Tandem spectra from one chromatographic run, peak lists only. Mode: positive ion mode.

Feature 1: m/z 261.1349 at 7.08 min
mz = 98.974 151.118 203.137 208.117 222.993 228.131
Abundance = 77 72 77 87 100 79

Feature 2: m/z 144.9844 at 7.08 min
mz = 103.956 108.009 110.010 113.989 121.967 122.039 122.958 125.988 126.967 131.962 142.125 144.985
Abundance = 30 4 10 4 100 8 10 17 3 24 13 67

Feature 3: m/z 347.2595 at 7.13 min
mz = 103.078 135.112 139.076 187.155 201.146 216.064 217.198 274.119 285.168 289.848 323.148 328.234 329.075 345.233
Abundance = 100 74 62 64 89 79 73 53 64 29 67 59 67 56

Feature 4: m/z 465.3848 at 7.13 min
mz = 83.084 124.079 133.091 169.088 290.272 315.276 372.225 374.301 381.361 401.121 419.343 423.221 463.298 463.346
Abundance = 54 50 94 47 48 64 48 57 53 47 50 64 100 70

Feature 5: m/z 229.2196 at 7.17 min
mz = 83.048 97.103 118.031 119.977 125.096 143.126 149.145 171.092 175.148 182.864 188.174 220.093 229.218
Abundance = 34 39 34 11 26 30 45 45 26 4 38 37 100

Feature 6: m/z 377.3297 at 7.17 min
mz = 89.061 89.973 113.138 136.132 191.145 195.123 219.020 247.158 264.025 309.203 325.201 331.197 375.279 377.327
Abundance = 69 39 48 49 38 97 44 38 38 41 49 51 58 100

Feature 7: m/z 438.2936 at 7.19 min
mz = 102.072 133.086 144.087 174.096 221.134 251.119 323.156 328.862 376.320 421.369 435.778 436.207 436.249 438.290
Abundance = 3 4 3 2 3 2 3 2 4 3 2 3 3 100

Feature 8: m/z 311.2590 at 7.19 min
mz = 95.087 97.100 119.879 123.114 129.987 158.061 214.945 219.214 231.084 242.931 270.153 275.274 296.209 311.257
Abundance = 9 7 8 10 8 9 9 7 9 8 7 10 8 100

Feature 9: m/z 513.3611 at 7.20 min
mz = 97.102 107.052 209.117 217.145 242.159 377.272 395.263 397.279 510.971 511.294 511.337 511.806 511.841 513.355
Abundance = 10 11 12 13 11 10 14 22 10 14 35 12 20 100

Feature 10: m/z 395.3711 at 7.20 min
mz = 95.089 99.049 107.083 123.121 145.096 173.138 177.126 187.040 275.288 376.704 379.316 393.206 393.301 395.366
Abundance = 34 23 22 19 37 20 19 25 21 20 24 34 20 100

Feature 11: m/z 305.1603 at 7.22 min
mz = 91.055 137.098 161.130 205.168 219.173 231.120 247.137 263.169 268.162 280.952 284.171 285.181 289.161 305.156
Abundance = 10 12 8 8 10 8 11 8 11 13 11 13 12 100

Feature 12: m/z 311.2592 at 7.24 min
mz = 95.086 111.078 113.130 125.103 151.142 199.172 223.121 239.232 254.138 268.198 279.181 292.205 302.677 311.255
Abundance = 15 14 17 15 16 17 15 27 22 19 16 17 15 100

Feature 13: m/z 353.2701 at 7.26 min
mz = 95.018 97.988 99.063 156.979 171.081 191.192 195.092 310.180 312.290 314.330 322.241 323.217 351.168 353.269
Abundance = 18 21 19 18 21 18 20 23 19 18 26 18 25 100

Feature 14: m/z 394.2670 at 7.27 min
mz = 105.076 117.095 124.079 125.092 147.120 265.220 281.146 303.186 316.178 333.269 352.164 353.267 374.744 394.261
Abundance = 18 13 12 13 13 11 13 13 14 12 12 13 15 100

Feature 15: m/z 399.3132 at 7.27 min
mz = 93.071 139.144 147.118 149.036 151.145 179.142 189.087 265.963 311.285 349.190 351.287 382.223 392.155 397.275
Abundance = 90 75 77 62 67 62 63 57 80 77 67 70 59 100

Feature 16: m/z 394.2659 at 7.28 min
mz = 121.104 129.989 165.205 166.099 179.041 218.164 267.168 299.179 323.188 349.353 384.699 392.167 392.360 394.264
Abundance = 14 15 23 19 18 17 17 19 20 16 17 15 24 100

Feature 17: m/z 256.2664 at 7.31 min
mz = 97.064 97.104 98.069 100.076 114.089 125.139 129.092 139.109 144.142 165.085 178.169 219.209 223.141 256.264
Abundance = 4 5 5 5 4 4 5 4 5 4 4 4 6 100

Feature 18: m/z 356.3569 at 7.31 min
mz = 95.089 121.100 128.102 135.120 140.144 149.135 161.039 268.265 303.303 321.318 338.343 339.347 354.305 354.330
Abundance = 4 5 4 5 4 4 4 5 8 10 100 32 4 11

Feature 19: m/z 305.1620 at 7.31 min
mz = 123.977 131.085 147.115 149.133 181.076 194.117 286.174 289.147 295.918 298.787 305.158
Abundance = 18 21 17 11 21 10 17 3 16 18 100

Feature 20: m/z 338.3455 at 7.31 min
mz = 97.072 111.079 114.091 125.097 125.132 133.098 149.133 166.092 176.034 293.189 295.695 321.318 322.319 338.345
Abundance = 38 43 39 40 34 34 41 41 39 39 40 71 71 100

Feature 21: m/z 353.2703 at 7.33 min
mz = 105.001 142.127 153.081 157.139 185.075 186.100 216.925 240.246 296.942 305.258 331.299 338.340 351.221 353.268
Abundance = 4 4 4 3 4 4 4 4 4 4 6 15 5 100

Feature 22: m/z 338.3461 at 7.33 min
mz = 86.060 99.077 114.086 121.098 181.159 234.235 242.246 277.215 278.244 304.309 321.316 322.319 324.194 338.345
Abundance = 40 34 36 71 36 33 36 33 42 34 48 46 39 100

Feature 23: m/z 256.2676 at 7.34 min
mz = 95.088 97.062 99.122 100.076 102.093 127.115 141.128 147.117 168.153 219.212 221.226 237.217 245.138 256.264
Abundance = 12 12 12 13 10 15 10 11 12 12 14 18 17 100

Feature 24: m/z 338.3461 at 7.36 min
mz = 95.084 98.106 114.091 125.092 135.121 138.069 167.142 187.097 298.192 319.213 321.309 322.323 329.216 338.342
Abundance = 36 32 32 33 34 44 33 35 37 34 78 33 33 100

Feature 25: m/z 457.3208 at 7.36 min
mz = 83.050 143.114 203.063 217.143 218.105 227.128 284.238 297.234 313.203 367.193 383.279 391.218 415.229 457.317
Abundance = 7 6 8 7 6 6 6 7 7 6 10 6 7 100

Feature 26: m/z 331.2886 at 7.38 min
mz = 81.074 85.099 95.086 109.100 124.128 141.164 185.088 221.226 222.230 239.236 240.232 257.244 289.158 313.272
Abundance = 16 16 44 23 15 15 17 30 15 96 17 20 23 100

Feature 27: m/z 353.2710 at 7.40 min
mz = 157.119 165.170 274.696 282.038 293.284 294.297 312.225 321.327 322.702 342.208 346.195 351.214 351.280 351.701
Abundance = 61 67 64 64 60 62 70 66 72 62 62 100 64 85

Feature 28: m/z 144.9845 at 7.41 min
mz = 103.956 104.012 113.100 121.967 122.017 122.129 122.973 123.966 126.991 131.905 131.962 132.030 132.965 144.983
Abundance = 42 9 7 100 10 3 11 8 7 7 34 5 2 71

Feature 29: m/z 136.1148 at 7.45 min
mz = 115.884 121.091 127.969 134.099 136.113
Abundance = 1 12 4 5 100

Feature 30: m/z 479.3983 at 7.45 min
mz = 89.060 133.088 166.093 169.050 177.113 239.155 241.247 283.181 285.279 313.272 330.307 391.340 477.227 479.394
Abundance = 49 100 21 18 44 25 18 23 26 25 24 21 26 46

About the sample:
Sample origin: Homo sapiens
Instrument: maXis
Study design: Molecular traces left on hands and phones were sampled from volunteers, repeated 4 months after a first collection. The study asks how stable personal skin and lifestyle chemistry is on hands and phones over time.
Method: maXis Impact, ESI positive
Material: phone surface swab
Time: 4 months after first collection (Time2)
Extract: ethanol-water (1:1)
Data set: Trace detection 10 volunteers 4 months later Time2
